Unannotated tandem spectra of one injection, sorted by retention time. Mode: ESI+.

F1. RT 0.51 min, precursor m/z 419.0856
mz <- c(107.989, 108.043, 110.054, 168.194, 174.014, 254.041, 280.029, 282.032, 282.773, 287.310, 291.761, 293.911, 298.033, 306.335, 308.318, 315.281, 319.332, 326.028, 327.061, 330.101, 343.154, 360.818, 375.217, 384.242, 384.795, 388.908, 401.071, 419.085)
intensity <- c(10, 100, 9, 9, 9, 25, 20, 10, 9, 10, 9, 11, 28, 10, 9, 10, 10, 36, 10, 10, 9, 9, 11, 9, 11, 9, 14, 41)

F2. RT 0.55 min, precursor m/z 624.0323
mz <- c(393.971, 413.975, 455.986, 475.992, 477.987, 540.005, 558.014, 622.029, 624.033)
intensity <- c(3, 2, 3, 3, 5, 12, 4, 100, 2)

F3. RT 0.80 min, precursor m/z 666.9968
mz <- c(173.976, 184.949, 191.078, 233.054, 291.955, 349.968, 350.045, 393.967, 401.820, 415.967, 435.974, 438.976, 455.983, 468.759, 477.978, 510.108, 518.068, 540.005, 550.548, 558.015, 578.085, 606.974, 618.986, 621.571, 622.027, 622.134, 623.030, 624.047)
intensity <- c(2, 2, 2, 2, 2, 2, 3, 4, 2, 4, 2, 2, 2, 2, 8, 2, 3, 16, 3, 4, 3, 2, 3, 3, 100, 6, 19, 4)

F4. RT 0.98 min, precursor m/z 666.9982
mz <- c(123.996, 150.936, 176.030, 187.107, 287.941, 292.924, 331.954, 341.234, 349.141, 358.116, 398.813, 421.340, 425.902, 439.905, 477.988, 481.999, 507.297, 520.005, 528.722, 534.805, 540.004, 540.069, 558.014, 582.015, 602.022, 621.556, 622.026, 623.029)
intensity <- c(2, 3, 3, 3, 2, 2, 2, 2, 2, 3, 4, 2, 2, 3, 4, 3, 3, 3, 3, 2, 14, 4, 5, 4, 4, 2, 100, 15)

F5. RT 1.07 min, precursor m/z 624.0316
mz <- c(393.969, 415.971, 455.986, 475.993, 477.989, 540.005, 558.015, 622.029, 624.032)
intensity <- c(3, 2, 2, 3, 5, 11, 4, 100, 2)

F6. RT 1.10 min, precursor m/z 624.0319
mz <- c(393.970, 455.986, 475.993, 477.987, 540.004, 558.014, 622.029, 624.030)
intensity <- c(3, 3, 3, 4, 12, 5, 100, 3)

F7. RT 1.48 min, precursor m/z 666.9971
mz <- c(125.991, 160.998, 289.948, 292.927, 301.818, 317.813, 320.203, 354.967, 366.999, 389.390, 414.449, 419.034, 444.818, 457.896, 475.987, 494.985, 502.046, 504.820, 512.882, 540.003, 554.899, 558.023, 564.780, 582.001, 606.034, 622.026, 623.030, 625.353)
intensity <- c(8, 6, 6, 6, 7, 6, 6, 9, 6, 7, 6, 6, 7, 6, 7, 6, 7, 6, 6, 8, 6, 10, 7, 7, 6, 100, 17, 6)

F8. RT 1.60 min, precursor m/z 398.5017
mz <- c(113.963, 115.959, 117.960, 133.971, 229.916, 243.942, 245.936, 246.922, 247.932, 259.049, 269.937, 270.987, 286.994, 288.926, 289.946, 290.927, 291.928, 295.970, 310.895, 311.945, 315.977, 329.958, 332.940, 333.245, 371.962, 373.966, 393.970, 395.966)
intensity <- c(16, 100, 15, 44, 20, 17, 30, 20, 36, 18, 22, 17, 17, 18, 16, 18, 16, 43, 18, 22, 16, 17, 21, 22, 23, 15, 27, 18)

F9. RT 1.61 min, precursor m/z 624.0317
mz <- c(393.969, 413.975, 415.972, 455.986, 475.992, 477.987, 540.004, 558.014, 622.028, 624.032)
intensity <- c(2, 2, 2, 3, 3, 5, 11, 4, 100, 2)

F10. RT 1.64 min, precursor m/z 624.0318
mz <- c(331.953, 393.969, 413.975, 415.971, 455.986, 475.992, 477.988, 540.004, 558.015, 622.029, 624.032)
intensity <- c(2, 3, 2, 2, 3, 4, 5, 12, 4, 100, 3)

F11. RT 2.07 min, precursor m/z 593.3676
mz <- c(106.039, 171.060, 189.168, 235.059, 243.133, 322.851, 322.880, 335.169, 337.168, 345.933, 357.786, 369.800, 375.199, 384.394, 395.150, 406.889, 421.782, 424.172, 425.180, 426.188, 427.179, 439.178, 453.175, 491.199, 507.482, 570.369, 591.397, 593.371)
intensity <- c(4, 4, 4, 4, 4, 5, 4, 4, 4, 4, 4, 4, 4, 5, 4, 4, 4, 5, 100, 25, 7, 5, 4, 4, 4, 4, 5, 13)

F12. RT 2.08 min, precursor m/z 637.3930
mz <- c(158.962, 167.070, 183.067, 194.939, 194.981, 246.139, 282.817, 300.825, 307.052, 317.145, 366.197, 373.830, 375.225, 381.881, 402.044, 419.222, 422.394, 427.126, 439.727, 466.177, 468.196, 469.206, 469.281, 470.213, 471.204, 494.089, 545.835, 635.428)
intensity <- c(7, 7, 8, 7, 8, 8, 7, 7, 8, 8, 8, 6, 7, 7, 6, 15, 8, 7, 7, 7, 12, 100, 7, 13, 7, 8, 8, 8)

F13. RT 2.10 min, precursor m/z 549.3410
mz <- c(133.989, 134.964, 143.977, 179.047, 187.997, 228.126, 240.043, 245.052, 265.044, 276.171, 284.313, 285.948, 287.142, 331.175, 338.319, 339.197, 343.980, 353.819, 372.312, 381.155, 382.153, 383.155, 391.288, 408.133, 429.986, 466.683, 485.856, 547.345)
intensity <- c(7, 7, 7, 7, 7, 7, 7, 7, 7, 8, 7, 7, 7, 11, 7, 10, 7, 9, 7, 100, 24, 10, 9, 7, 7, 7, 7, 14)

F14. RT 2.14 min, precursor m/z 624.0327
mz <- c(393.970, 413.975, 415.970, 455.986, 475.991, 477.987, 540.004, 558.016, 622.029, 624.031)
intensity <- c(3, 3, 2, 3, 3, 6, 12, 4, 100, 3)

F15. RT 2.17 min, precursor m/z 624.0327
mz <- c(393.970, 455.985, 475.993, 477.989, 540.005, 558.016, 622.029, 624.031)
intensity <- c(3, 3, 3, 4, 12, 5, 100, 2)

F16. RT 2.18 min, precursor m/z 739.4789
mz <- c(158.964, 177.116, 243.154, 251.091, 271.110, 335.819, 362.316, 363.186, 388.744, 403.060, 444.793, 449.960, 455.899, 500.267, 512.884, 517.055, 529.624, 536.637, 537.719, 549.770, 573.250, 602.009, 609.666, 618.898, 646.041, 650.034, 737.501, 739.479)
intensity <- c(4, 4, 4, 4, 4, 4, 5, 4, 4, 4, 4, 4, 4, 4, 4, 4, 4, 4, 4, 4, 4, 5, 5, 4, 4, 4, 11, 100)

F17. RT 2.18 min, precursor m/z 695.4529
mz <- c(136.096, 158.964, 172.180, 199.135, 237.142, 243.986, 289.955, 297.837, 317.120, 329.817, 337.314, 337.865, 372.864, 376.797, 414.429, 491.868, 545.537, 568.965, 580.899, 590.564, 613.914, 649.329, 677.885, 684.832, 693.055, 693.516, 693.893, 695.453)
intensity <- c(3, 3, 3, 4, 3, 3, 3, 3, 5, 3, 4, 4, 3, 3, 3, 3, 3, 3, 3, 3, 3, 4, 3, 3, 3, 4, 3, 100)

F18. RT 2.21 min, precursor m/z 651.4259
mz <- c(146.086, 147.051, 157.016, 165.133, 194.942, 211.996, 214.951, 248.029, 257.902, 259.005, 310.139, 327.195, 362.819, 373.010, 373.221, 400.121, 408.719, 435.651, 440.828, 462.074, 483.218, 487.202, 493.267, 530.997, 535.316, 607.121, 649.384, 651.426)
intensity <- c(8, 7, 6, 8, 8, 7, 6, 7, 7, 6, 7, 6, 6, 6, 6, 6, 7, 8, 8, 6, 8, 6, 6, 6, 6, 7, 11, 100)

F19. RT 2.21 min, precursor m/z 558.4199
mz <- c(117.097, 123.115, 127.155, 133.086, 155.002, 177.112, 181.002, 186.010, 247.147, 264.866, 267.265, 269.059, 294.205, 319.016, 342.066, 350.730, 354.051, 395.206, 428.096, 444.185, 451.729, 452.764, 480.247, 509.817, 513.258, 541.034, 555.348, 556.355)
intensity <- c(12, 12, 13, 23, 13, 25, 12, 12, 12, 16, 12, 12, 13, 14, 13, 13, 12, 13, 13, 12, 12, 12, 12, 13, 15, 15, 100, 73)

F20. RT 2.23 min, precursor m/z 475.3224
mz <- c(116.952, 132.070, 151.146, 175.122, 177.110, 221.135, 225.975, 230.072, 230.905, 245.046, 263.967, 276.263, 279.065, 289.059, 289.158, 290.073, 293.186, 297.041, 310.160, 312.053, 374.797, 392.346, 395.953, 414.862, 429.697, 473.238, 473.722, 475.322)
intensity <- c(4, 4, 4, 4, 4, 4, 5, 4, 4, 4, 4, 4, 5, 4, 4, 4, 4, 4, 4, 6, 4, 4, 4, 4, 4, 4, 5, 100)

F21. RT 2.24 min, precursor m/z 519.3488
mz <- c(157.011, 160.948, 189.062, 189.133, 205.024, 214.973, 221.148, 230.993, 249.889, 267.990, 293.108, 297.117, 297.367, 305.925, 351.061, 352.116, 368.143, 368.196, 379.786, 379.937, 395.067, 401.747, 461.280, 475.285, 478.193, 516.801, 517.806, 519.348)
intensity <- c(6, 6, 6, 8, 7, 6, 6, 6, 6, 6, 7, 6, 6, 6, 7, 8, 6, 6, 6, 6, 6, 6, 6, 7, 7, 19, 6, 100)

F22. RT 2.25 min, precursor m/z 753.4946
mz <- c(133.084, 141.063, 155.039, 163.106, 185.187, 189.166, 223.166, 239.046, 268.176, 290.964, 322.755, 342.820, 345.179, 399.088, 428.903, 445.036, 460.149, 473.242, 511.156, 521.094, 587.255, 644.019, 673.302, 689.422, 697.888, 748.715, 751.408, 753.493)
intensity <- c(2, 2, 2, 2, 2, 2, 2, 2, 2, 2, 2, 2, 2, 2, 2, 2, 2, 2, 2, 2, 2, 2, 2, 2, 2, 2, 4, 100)

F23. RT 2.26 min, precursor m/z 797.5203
mz <- c(136.049, 203.028, 213.080, 215.142, 251.952, 299.066, 311.155, 338.246, 373.225, 427.738, 447.964, 471.026, 484.241, 523.598, 533.726, 592.043, 612.575, 622.024, 623.605, 645.147, 661.563, 673.179, 732.921, 752.292, 778.002, 795.430, 795.540, 797.521)
intensity <- c(3, 3, 3, 3, 3, 3, 3, 3, 3, 3, 3, 3, 3, 3, 3, 3, 3, 4, 3, 4, 3, 4, 3, 3, 3, 4, 15, 100)

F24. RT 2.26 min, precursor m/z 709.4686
mz <- c(133.086, 185.975, 207.099, 247.989, 309.999, 334.080, 354.107, 356.798, 359.171, 375.209, 383.872, 385.763, 393.205, 435.979, 451.332, 455.077, 477.202, 479.977, 522.848, 584.200, 622.022, 627.822, 656.761, 701.780, 706.152, 707.385, 707.521, 709.469)
intensity <- c(1, 1, 1, 1, 1, 2, 1, 1, 1, 1, 1, 2, 1, 1, 1, 1, 1, 1, 1, 1, 1, 1, 1, 1, 1, 2, 1, 100)

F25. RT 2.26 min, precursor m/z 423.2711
mz <- c(115.959, 119.960, 133.084, 139.991, 141.000, 142.014, 155.069, 158.992, 161.999, 167.039, 172.003, 173.009, 174.990, 185.867, 185.989, 187.077, 196.129, 217.041, 217.094, 264.866, 267.230, 273.900, 299.809, 339.209, 340.201, 355.210, 371.200, 423.270)
intensity <- c(13, 10, 11, 10, 14, 10, 12, 11, 10, 11, 10, 14, 13, 10, 11, 10, 11, 10, 10, 10, 10, 10, 11, 11, 11, 10, 10, 100)

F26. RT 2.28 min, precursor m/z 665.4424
mz <- c(136.063, 147.969, 157.028, 223.172, 265.164, 291.945, 325.166, 345.201, 352.959, 356.111, 378.083, 393.772, 395.878, 404.362, 415.105, 445.233, 448.178, 469.199, 486.746, 496.911, 522.053, 533.818, 558.025, 618.172, 622.026, 663.283, 663.421, 665.443)
intensity <- c(2, 1, 2, 1, 2, 2, 2, 2, 2, 2, 1, 2, 1, 2, 1, 1, 2, 1, 1, 2, 2, 2, 2, 1, 11, 2, 2, 100)

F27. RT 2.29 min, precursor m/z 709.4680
mz <- c(125.099, 133.089, 133.105, 152.054, 156.918, 176.968, 184.080, 189.141, 194.953, 305.678, 309.107, 315.169, 321.995, 353.004, 366.413, 425.136, 428.038, 430.476, 460.785, 504.883, 530.873, 540.244, 583.700, 664.486, 684.697, 706.410, 707.447, 709.467)
intensity <- c(4, 10, 4, 4, 6, 4, 4, 4, 4, 4, 4, 4, 4, 4, 4, 4, 4, 5, 4, 4, 4, 4, 5, 5, 4, 6, 11, 100)

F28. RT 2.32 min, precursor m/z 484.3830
mz <- c(88.012, 113.966, 133.085, 140.106, 146.089, 165.972, 177.111, 192.910, 199.023, 204.919, 209.003, 213.184, 237.050, 267.070, 284.913, 287.112, 310.983, 322.773, 342.827, 393.268, 397.715, 405.222, 427.085, 452.219, 473.692, 480.007, 481.310, 482.317)
intensity <- c(5, 5, 5, 5, 6, 5, 16, 5, 5, 6, 7, 5, 5, 5, 6, 5, 5, 5, 5, 5, 6, 5, 6, 5, 7, 6, 100, 34)

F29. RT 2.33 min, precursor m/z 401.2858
mz <- c(98.961, 115.963, 116.974, 117.959, 118.964, 131.973, 133.969, 138.951, 139.031, 159.968, 164.954, 208.964, 229.919, 247.930, 254.925, 271.927, 283.261, 284.257, 311.950, 313.941, 331.951, 338.341, 353.953, 355.950, 373.962, 376.947, 395.964, 401.286)
intensity <- c(4, 12, 4, 12, 4, 3, 3, 2, 2, 3, 2, 3, 3, 3, 4, 3, 6, 3, 6, 4, 4, 3, 4, 2, 5, 3, 3, 100)

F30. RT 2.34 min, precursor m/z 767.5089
mz <- c(149.134, 196.942, 206.944, 212.057, 221.131, 243.157, 289.276, 348.047, 382.720, 395.138, 424.927, 443.206, 454.729, 456.180, 470.004, 475.935, 544.874, 567.614, 578.181, 581.934, 608.111, 620.839, 621.839, 622.039, 764.439, 765.423, 765.603, 767.509)
intensity <- c(3, 3, 2, 2, 2, 2, 2, 2, 2, 2, 2, 2, 2, 2, 2, 2, 2, 2, 2, 2, 2, 2, 2, 2, 2, 2, 2, 100)

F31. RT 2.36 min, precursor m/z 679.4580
mz <- c(133.084, 178.115, 180.083, 188.093, 194.945, 199.026, 199.200, 243.046, 353.116, 359.242, 364.996, 388.661, 410.155, 424.997, 454.882, 469.061, 495.229, 507.415, 511.236, 518.304, 527.723, 535.992, 553.823, 604.993, 620.992, 676.194, 677.359, 679.459)
intensity <- c(1, 1, 1, 1, 1, 1, 1, 1, 1, 1, 1, 1, 1, 1, 1, 1, 1, 1, 1, 1, 1, 1, 1, 1, 1, 1, 1, 100)

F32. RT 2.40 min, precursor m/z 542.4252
mz <- c(133.085, 134.086, 141.931, 177.112, 178.109, 199.203, 221.036, 243.238, 257.070, 259.213, 275.125, 287.254, 305.272, 315.035, 316.734, 318.857, 335.156, 348.162, 371.229, 375.194, 392.358, 437.308, 444.374, 461.253, 500.329, 527.243, 539.354, 540.359)
intensity <- c(25, 8, 5, 9, 8, 11, 5, 6, 6, 7, 5, 6, 6, 7, 6, 6, 5, 6, 6, 7, 8, 6, 6, 10, 5, 5, 100, 64)

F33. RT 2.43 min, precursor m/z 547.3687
mz <- c(107.083, 138.027, 149.133, 164.981, 165.089, 172.988, 191.179, 202.970, 207.970, 243.850, 265.941, 297.929, 335.739, 347.150, 351.247, 360.988, 379.092, 381.145, 393.133, 409.166, 468.745, 470.201, 480.349, 486.805, 504.836, 505.989, 545.117, 547.368)
intensity <- c(2, 2, 3, 2, 3, 2, 2, 2, 2, 3, 2, 2, 3, 2, 2, 3, 2, 6, 2, 2, 2, 2, 2, 2, 3, 2, 2, 100)

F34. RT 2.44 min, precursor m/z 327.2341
mz <- c(114.086, 115.961, 116.969, 142.992, 148.078, 149.014, 168.168, 170.029, 170.945, 197.039, 210.873, 215.877, 220.854, 221.898, 228.876, 232.848, 233.891, 235.880, 238.870, 244.887, 246.864, 261.883, 263.058, 269.091, 277.858, 325.065, 325.115, 327.233)
intensity <- c(9, 12, 15, 10, 10, 15, 9, 12, 9, 10, 23, 12, 15, 10, 11, 11, 14, 15, 14, 9, 9, 11, 9, 11, 9, 12, 10, 100)

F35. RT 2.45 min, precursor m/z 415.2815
mz <- c(130.967, 133.973, 136.923, 154.990, 172.968, 201.018, 229.036, 230.858, 233.895, 241.904, 255.022, 257.871, 266.110, 268.968, 274.051, 290.251, 301.131, 302.786, 311.279, 327.154, 335.176, 341.189, 352.211, 357.704, 377.165, 413.232, 413.294, 415.282)
intensity <- c(2, 2, 2, 2, 2, 2, 3, 2, 2, 3, 2, 2, 2, 2, 2, 3, 4, 2, 3, 2, 2, 2, 2, 2, 2, 2, 4, 100)

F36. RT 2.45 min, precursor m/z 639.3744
mz <- c(93.067, 122.097, 133.091, 141.082, 149.125, 160.940, 177.106, 183.045, 189.161, 220.919, 222.079, 248.189, 327.046, 335.106, 336.116, 339.204, 375.222, 460.920, 523.182, 567.701, 593.698, 601.668, 617.366, 635.388, 636.408, 637.333, 637.403, 639.373)
intensity <- c(8, 8, 7, 10, 13, 9, 12, 7, 9, 9, 8, 9, 8, 15, 15, 8, 9, 8, 8, 8, 7, 7, 8, 14, 43, 14, 19, 100)

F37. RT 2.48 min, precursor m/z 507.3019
mz <- c(149.010, 155.061, 178.979, 183.090, 191.093, 192.988, 219.048, 230.102, 230.884, 259.104, 265.084, 285.073, 302.141, 309.916, 315.918, 337.111, 337.148, 387.138, 417.117, 422.143, 450.223, 462.142, 482.777, 491.243, 504.333, 505.340, 505.421, 507.300)
intensity <- c(5, 5, 6, 5, 4, 5, 5, 8, 4, 6, 5, 5, 5, 5, 5, 7, 11, 5, 5, 5, 4, 5, 5, 5, 16, 7, 5, 100)

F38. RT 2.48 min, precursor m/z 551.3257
mz <- c(149.016, 164.810, 164.961, 167.025, 177.099, 177.138, 270.200, 277.193, 279.097, 285.916, 289.118, 290.773, 301.122, 302.142, 333.169, 376.349, 379.057, 381.076, 381.135, 382.125, 413.772, 496.160, 532.996, 539.301, 548.297, 548.358, 549.362, 551.325)
intensity <- c(20, 9, 9, 12, 14, 9, 9, 9, 9, 9, 10, 11, 25, 12, 9, 11, 9, 8, 20, 10, 10, 9, 13, 9, 11, 53, 11, 100)

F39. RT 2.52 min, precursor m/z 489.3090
mz <- c(107.083, 128.965, 133.974, 207.008, 228.096, 232.054, 234.042, 243.116, 261.142, 280.818, 284.967, 321.125, 321.233, 322.127, 323.125, 335.250, 349.174, 367.672, 368.656, 370.183, 382.015, 388.440, 402.693, 427.732, 473.407, 487.306, 487.341, 489.309)
intensity <- c(3, 3, 3, 3, 3, 3, 3, 3, 3, 3, 3, 100, 5, 16, 7, 3, 3, 4, 5, 2, 2, 2, 3, 3, 3, 7, 10, 63)

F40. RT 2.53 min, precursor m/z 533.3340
mz <- c(117.953, 161.065, 168.975, 175.070, 187.995, 216.056, 236.992, 237.087, 249.038, 275.062, 290.937, 292.917, 297.274, 299.946, 300.954, 308.216, 319.058, 336.405, 351.023, 359.154, 364.115, 365.150, 366.155, 367.153, 468.038, 529.268, 531.335, 533.335)
intensity <- c(5, 4, 4, 4, 4, 4, 4, 4, 4, 4, 5, 5, 5, 4, 5, 4, 4, 5, 4, 4, 4, 43, 7, 7, 4, 5, 100, 93)

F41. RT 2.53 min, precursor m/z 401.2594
mz <- c(115.960, 116.968, 117.956, 118.964, 119.953, 126.959, 131.975, 133.967, 159.968, 163.000, 223.098, 233.039, 233.075, 234.078, 246.910, 274.923, 285.936, 309.941, 311.284, 312.287, 327.944, 333.936, 355.940, 393.958, 395.955, 399.256, 399.295, 401.265)
intensity <- c(43, 9, 29, 13, 12, 10, 10, 10, 10, 10, 15, 11, 100, 13, 10, 10, 9, 12, 63, 12, 9, 10, 9, 12, 10, 21, 18, 41)

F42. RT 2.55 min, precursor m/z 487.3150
mz <- c(97.064, 107.082, 115.964, 151.019, 159.966, 163.899, 173.128, 176.946, 177.137, 189.001, 230.065, 291.784, 321.129, 322.137, 345.192, 349.173, 349.233, 351.238, 352.170, 365.692, 370.769, 393.092, 399.701, 402.701, 441.321, 462.425, 472.033, 487.313)
intensity <- c(5, 5, 6, 5, 7, 5, 6, 5, 5, 5, 5, 5, 42, 8, 7, 5, 5, 9, 6, 5, 5, 5, 5, 5, 7, 6, 5, 100)

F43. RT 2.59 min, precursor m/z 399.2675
mz <- c(114.961, 115.962, 116.971, 117.958, 126.955, 128.965, 133.965, 149.009, 151.982, 170.968, 174.887, 185.005, 191.003, 202.026, 233.078, 246.949, 247.932, 270.919, 317.812, 328.827, 333.958, 337.984, 353.949, 355.953, 357.991, 371.957, 373.967, 399.268)
intensity <- c(13, 31, 10, 12, 9, 8, 8, 10, 7, 8, 7, 8, 9, 8, 20, 7, 9, 9, 7, 7, 7, 7, 7, 8, 7, 7, 12, 100)

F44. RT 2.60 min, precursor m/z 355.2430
mz <- c(98.960, 105.067, 115.961, 116.978, 151.860, 152.029, 173.007, 187.002, 189.055, 197.020, 200.008, 207.006, 220.114, 233.229, 238.090, 240.233, 260.907, 269.123, 270.066, 271.093, 272.991, 273.073, 299.174, 303.138, 311.203, 344.912, 353.327, 355.243)
intensity <- c(11, 13, 23, 11, 10, 14, 11, 19, 19, 12, 11, 22, 10, 12, 11, 12, 12, 15, 11, 12, 16, 11, 10, 12, 11, 10, 13, 100)

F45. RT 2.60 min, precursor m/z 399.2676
mz <- c(100.955, 115.963, 116.970, 117.959, 126.965, 128.965, 131.974, 132.994, 159.968, 172.986, 175.026, 177.978, 204.968, 212.082, 233.079, 245.923, 247.932, 265.943, 276.705, 311.293, 315.981, 319.975, 327.981, 333.944, 373.963, 375.959, 376.946, 399.268)
intensity <- c(21, 100, 19, 38, 74, 19, 23, 26, 23, 22, 19, 20, 23, 20, 56, 24, 23, 21, 28, 24, 21, 20, 25, 19, 23, 28, 25, 89)

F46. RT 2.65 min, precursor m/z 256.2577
mz <- c(98.955, 102.088, 115.962, 116.969, 126.980, 129.963, 130.998, 131.074, 137.965, 140.994, 152.996, 155.000, 156.975, 159.968, 166.973, 167.993, 168.055, 170.993, 171.807, 176.981, 184.981, 185.009, 188.059, 202.869, 210.879, 228.893, 248.131, 256.259)
intensity <- c(8, 9, 17, 13, 9, 8, 12, 9, 8, 17, 15, 13, 9, 8, 11, 11, 8, 12, 9, 9, 15, 14, 11, 18, 14, 13, 9, 100)

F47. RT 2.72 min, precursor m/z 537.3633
mz <- c(134.934, 168.991, 179.997, 189.003, 194.927, 214.919, 234.889, 242.918, 244.938, 280.965, 296.963, 298.944, 300.945, 311.103, 312.173, 317.021, 328.981, 335.026, 352.758, 376.134, 387.033, 395.073, 431.111, 480.363, 534.339, 535.309, 535.386, 537.362)
intensity <- c(7, 9, 7, 7, 7, 7, 8, 7, 7, 6, 9, 8, 7, 7, 7, 7, 7, 7, 6, 6, 9, 12, 7, 8, 7, 12, 6, 100)

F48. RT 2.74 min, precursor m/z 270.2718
mz <- c(97.065, 98.092, 102.087, 111.077, 119.081, 121.096, 131.078, 135.079, 145.096, 149.092, 157.099, 159.113, 160.123, 163.104, 174.101, 177.161, 188.116, 189.119, 189.159, 201.160, 205.159, 215.044, 215.145, 229.148, 230.154, 255.211, 258.190, 270.273)
intensity <- c(37, 32, 40, 67, 47, 56, 41, 71, 75, 48, 33, 51, 34, 44, 32, 44, 51, 41, 74, 48, 39, 35, 32, 32, 47, 33, 100, 68)

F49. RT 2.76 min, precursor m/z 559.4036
mz <- c(98.978, 111.078, 143.010, 215.878, 223.093, 233.894, 235.151, 264.889, 277.133, 292.945, 314.950, 340.142, 347.213, 351.247, 354.791, 366.132, 395.165, 402.733, 446.281, 484.086, 503.235, 503.654, 508.277, 509.416, 556.336, 556.439, 557.344, 559.404)
intensity <- c(2, 2, 2, 2, 2, 2, 2, 2, 2, 2, 2, 2, 2, 2, 2, 2, 2, 3, 2, 2, 2, 2, 2, 2, 2, 3, 2, 100)

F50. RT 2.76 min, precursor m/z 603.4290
mz <- c(64.922, 133.093, 138.013, 158.963, 182.040, 200.995, 212.038, 241.120, 282.133, 301.135, 309.143, 321.221, 325.209, 329.100, 335.812, 346.861, 348.715, 378.044, 415.100, 425.166, 434.224, 437.178, 520.294, 575.290, 599.122, 601.401, 601.436, 603.430)
intensity <- c(6, 6, 6, 6, 6, 9, 6, 6, 7, 6, 6, 6, 6, 6, 6, 6, 6, 7, 6, 6, 6, 6, 6, 7, 7, 6, 6, 100)

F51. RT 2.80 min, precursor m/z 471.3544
mz <- c(77.905, 137.062, 137.094, 140.113, 149.021, 171.009, 190.007, 192.992, 203.965, 212.116, 215.067, 217.157, 221.135, 223.227, 253.124, 282.945, 283.108, 311.187, 313.168, 319.123, 337.077, 371.246, 423.248, 429.272, 433.222, 469.315, 469.368, 471.354)
intensity <- c(7, 7, 6, 6, 6, 5, 5, 5, 6, 5, 5, 5, 6, 7, 6, 7, 6, 7, 6, 5, 6, 5, 6, 6, 7, 10, 13, 100)

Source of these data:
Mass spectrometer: maXis
Sample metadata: method: aqueous extract, maXis; run type: blank
Dataset: Human dataset
Repository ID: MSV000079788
